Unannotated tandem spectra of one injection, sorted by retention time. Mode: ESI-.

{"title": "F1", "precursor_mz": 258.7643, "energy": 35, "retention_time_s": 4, "mzs": [55.3309,92.4772,104.2264,108.9016,110.8987,112.2888,131.6174,141.4057,146.3547,162.3318,179.0532,223.3736], "intensities": [11,11,12,100,90,11,12,12,12,11,13,12]}

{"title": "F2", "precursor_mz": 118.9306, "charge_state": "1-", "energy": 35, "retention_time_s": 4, "mzs": [59.0135], "intensities": [100]}

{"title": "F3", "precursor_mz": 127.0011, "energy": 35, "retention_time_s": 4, "mzs": [58.9206,59.0135,68.9953,76.0908,90.9127], "intensities": [8,100,9,9,11]}

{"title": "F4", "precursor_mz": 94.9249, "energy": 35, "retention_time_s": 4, "mzs": [50.2077,55.5720,73.3360,76.9695], "intensities": [87,100,91,100]}

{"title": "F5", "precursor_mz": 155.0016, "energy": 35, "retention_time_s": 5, "mzs": [59.0135], "intensities": [100]}

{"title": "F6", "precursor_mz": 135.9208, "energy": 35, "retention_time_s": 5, "mzs": [57.6154,61.9881,75.1083,79.8492,86.1260,97.5877,128.6530,133.1999], "intensities": [17,100,16,18,18,17,17,19]}

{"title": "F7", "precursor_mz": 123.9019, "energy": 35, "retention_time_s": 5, "mzs": [55.0739,70.3173,72.5088,76.1715,92.4046,123.9014], "intensities": [47,41,42,55,42,100]}

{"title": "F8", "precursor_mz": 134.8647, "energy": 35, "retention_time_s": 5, "mzs": [59.0134,119.0500,134.8649], "intensities": [13,7,100]}

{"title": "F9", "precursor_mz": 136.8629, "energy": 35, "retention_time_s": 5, "mzs": [51.6634,54.3746,59.2388,63.6681,71.7918,75.4986,77.7555,84.4176,93.0341,103.4422,110.5482,124.1757,136.8619], "intensities": [27,25,23,26,24,25,24,26,55,27,27,26,100]}

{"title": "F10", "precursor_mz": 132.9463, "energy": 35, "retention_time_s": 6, "mzs": [55.3834,59.0133,99.4504,105.8467], "intensities": [36,100,33,36]}

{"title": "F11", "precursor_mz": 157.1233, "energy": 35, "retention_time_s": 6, "mzs": [59.0135], "intensities": [100]}

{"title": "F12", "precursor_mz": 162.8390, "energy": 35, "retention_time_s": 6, "mzs": [51.1881,55.2096,55.5767,56.2361,61.9880,68.4640,76.1273,91.0670,126.2036,145.3181,162.8385], "intensities": [13,12,18,15,30,13,14,12,13,13,100]}

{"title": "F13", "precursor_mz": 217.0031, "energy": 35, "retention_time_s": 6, "mzs": [59.0135,116.9281,174.9923,178.8311], "intensities": [100,15,16,9]}

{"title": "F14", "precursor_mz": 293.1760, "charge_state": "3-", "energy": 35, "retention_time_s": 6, "mzs": [50.6788,58.1542,64.6004,73.4628,80.1138,81.2575,110.7594,110.8984,169.4153,177.2365,220.1462,221.1545,233.7905,236.1046,287.7344,293.1772,376.7438,434.4176,820.0513], "intensities": [8,10,8,8,10,8,9,23,9,9,34,100,10,73,8,22,9,8,11]}

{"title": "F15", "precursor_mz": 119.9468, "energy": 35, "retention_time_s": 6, "mzs": [59.0135,60.0168], "intensities": [100,7]}

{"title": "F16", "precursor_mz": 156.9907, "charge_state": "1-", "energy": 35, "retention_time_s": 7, "mzs": [59.0135], "intensities": [100]}

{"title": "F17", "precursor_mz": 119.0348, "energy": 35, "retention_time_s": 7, "mzs": [59.0135], "intensities": [100]}

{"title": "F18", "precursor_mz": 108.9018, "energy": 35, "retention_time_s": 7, "mzs": [51.0502,63.9549,80.9017,84.1073,104.1324,108.9012], "intensities": [54,59,72,67,62,100]}

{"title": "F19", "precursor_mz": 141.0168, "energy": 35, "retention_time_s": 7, "mzs": [59.0135], "intensities": [100]}

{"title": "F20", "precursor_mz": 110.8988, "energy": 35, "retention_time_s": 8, "mzs": [51.1846,59.3597,66.5282,69.1628,70.6632,71.1543,76.1310], "intensities": [97,93,96,85,81,100,95]}

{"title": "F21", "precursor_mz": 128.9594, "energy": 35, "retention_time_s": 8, "mzs": [54.6740,58.8263,69.4943,72.7173,76.1164,98.1794,100.8594,111.6056], "intensities": [90,88,97,91,100,99,91,89]}

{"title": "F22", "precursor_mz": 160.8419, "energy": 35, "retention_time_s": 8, "mzs": [59.0134,75.9201,94.0939,160.8415], "intensities": [15,10,10,100]}

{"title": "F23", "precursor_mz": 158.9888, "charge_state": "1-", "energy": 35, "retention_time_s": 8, "mzs": [59.0135,61.0176], "intensities": [100,5]}

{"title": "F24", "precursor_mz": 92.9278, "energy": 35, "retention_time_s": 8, "mzs": [57.7591,57.8079,58.1151,59.0134,60.0359,62.4824,65.0141,67.2103,71.4252,71.6135], "intensities": [53,47,45,100,48,45,97,44,49,49]}

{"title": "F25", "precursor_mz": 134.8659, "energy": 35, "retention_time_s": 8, "mzs": [59.0134,61.9346,64.9841,79.0649,99.9255,134.8648], "intensities": [24,9,9,9,10,100]}

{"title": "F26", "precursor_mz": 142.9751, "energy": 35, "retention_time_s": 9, "mzs": [59.0135], "intensities": [100]}

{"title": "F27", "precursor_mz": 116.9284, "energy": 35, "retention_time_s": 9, "mzs": [59.0136,99.9254,111.9798,116.9279], "intensities": [47,100,10,62]}

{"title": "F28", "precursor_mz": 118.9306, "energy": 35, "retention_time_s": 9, "mzs": [59.0135], "intensities": [100]}

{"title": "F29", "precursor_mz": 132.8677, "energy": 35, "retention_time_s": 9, "mzs": [59.0135,91.0753,94.0627,132.8674], "intensities": [51,12,9,100]}

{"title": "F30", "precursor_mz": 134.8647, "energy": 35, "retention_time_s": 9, "mzs": [59.0135,71.9265,83.0549,105.9285,107.0498,134.8649], "intensities": [31,12,12,11,21,100]}

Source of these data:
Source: Vibrio cholerae
Instrument: Thermo Fusion Orbitrap
Genotype: wild type
Strain: N16961 background
Material: bacterial cells
Method: hilic neg
Sample: sample source: Bacterial origin
Dataset: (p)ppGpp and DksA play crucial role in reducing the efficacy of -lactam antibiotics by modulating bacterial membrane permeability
